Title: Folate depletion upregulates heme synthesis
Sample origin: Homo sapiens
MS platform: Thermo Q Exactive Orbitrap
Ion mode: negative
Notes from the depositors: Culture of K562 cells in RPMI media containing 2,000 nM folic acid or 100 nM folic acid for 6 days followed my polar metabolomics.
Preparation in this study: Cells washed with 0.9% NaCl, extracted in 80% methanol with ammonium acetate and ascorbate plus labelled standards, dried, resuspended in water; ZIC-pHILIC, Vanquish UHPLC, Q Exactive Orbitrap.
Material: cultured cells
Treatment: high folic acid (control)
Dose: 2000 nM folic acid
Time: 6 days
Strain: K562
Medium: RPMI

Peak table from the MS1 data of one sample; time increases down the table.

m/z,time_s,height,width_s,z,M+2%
196.038,169,7.7e4,9,-,-
305.051,170,6.4e5,15,1,2
121.041,171,7.5e5,21,-,-
181.014,171,7.4e5,13,-,-
200.020,171,5.3e5,13,-,-
413.084,171,3.2e5,18,1,27
229.046,171,3.1e5,12,-,-
239.056,171,3.0e5,14,-,-
217.035,171,2.9e5,15,-,-
231.014,171,2.9e5,11,-,-
404.084,171,2.3e5,24,-,-
319.031,171,2.0e5,18,-,-
303.072,171,1.9e5,35,-,-
215.056,171,1.7e5,11,-,-
252.051,171,1.7e5,11,-,-
72.009,171,1.6e5,13,-,-
137.024,171,1.5e5,11,-,-
199.072,171,1.1e5,9,-,-
273.044,171,1.1e5,6,-,-
301.020,171,9.1e4,13,-,-
373.104,171,8.4e4,6,-,-
224.020,174,8.0e5,12,-,-
211.025,174,7.6e5,21,-,-
98.001,174,6.6e5,21,-,-
185.045,174,6.4e5,11,-,-
242.067,174,6.3e5,19,-,-
195.030,174,4.1e5,13,-,-
75.009,174,2.2e5,13,-,-
293.040,174,2.1e5,16,-,-
230.067,174,1.9e5,8,-,-
318.046,174,1.6e5,14,-,-
262.064,174,9.1e4,6,-,-
364.115,174,8.7e4,6,-,-
233.030,176,4.2e5,13,-,-
76.970,176,3.8e5,103,-,-
286.093,176,3.6e5,16,1,-
311.052,176,2.8e5,16,-,-
166.051,176,2.7e5,17,-,-
358.078,176,2.6e5,32,-,-
113.024,176,2.3e5,47,-,-
387.077,176,2.2e5,16,-,-
380.062,176,1.9e5,6,-,-
285.073,176,1.5e5,5,-,-
338.063,176,1.5e5,15,-,-
271.065,176,1.3e5,6,-,-
311.060,176,1.1e5,10,-,-
400.051,176,1.0e5,6,-,-
427.099,176,9.9e4,6,-,-
253.083,176,9.9e4,11,-,-
236.105,176,9.7e4,6,-,-
429.067,176,9.4e4,6,-,-
394.125,176,9.1e4,6,-,-
343.067,176,8.7e4,15,-,-
288.044,176,7.8e4,6,-,-
157.002,178,6.5e5,9,-,-
302.052,178,6.0e5,18,-,-
351.083,178,3.3e5,18,-,-
315.035,178,2.4e5,10,-,-
274.057,178,1.8e5,6,-,-
234.985,178,1.5e5,6,-,-
223.072,178,1.4e5,6,-,-
309.037,178,1.4e5,6,-,-
264.015,178,1.4e5,4,-,-
352.067,178,1.3e5,6,-,-
230.030,178,1.2e5,9,-,-
235.072,178,1.2e5,6,-,-
271.046,178,1.2e5,12,-,-
348.094,178,1.1e5,6,-,-
312.083,178,1.1e5,6,-,-
299.052,178,1.1e5,6,-,-
399.068,178,1.1e5,19,-,-
381.046,178,1.0e5,9,-,-
351.035,178,9.5e4,6,-,-
89.024,180,4.0e5,13,-,-
318.083,180,3.1e5,15,-,-
213.051,180,2.9e5,26,-,-
356.099,180,2.8e5,18,-,-
225.051,180,2.3e5,13,-,-
355.078,180,2.2e5,19,-,-
569.039,180,1.4e5,6,-,-
259.065,180,1.4e5,6,-,-
329.062,180,1.4e5,6,-,-
265.082,180,1.3e5,6,-,-
283.093,180,1.3e5,6,-,-
337.068,180,1.3e5,27,-,-
280.045,180,1.2e5,6,-,-
157.027,182,7.5e5,11,-,-
165.019,182,6.0e5,32,-,-
173.009,182,5.7e5,30,-,-
275.029,182,4.7e5,18,-,-
374.073,182,4.2e5,22,-,-
70.006,182,3.4e5,11,-,-
367.088,182,3.0e5,13,1,-
253.046,182,2.6e5,32,-,-
195.030,182,2.5e5,9,-,-
340.031,182,2.4e5,14,-,-
342.083,182,2.1e5,6,-,-
313.057,182,2.0e5,6,-,-
85.029,182,1.9e5,39,-,-
239.535,182,1.6e5,6,-,-
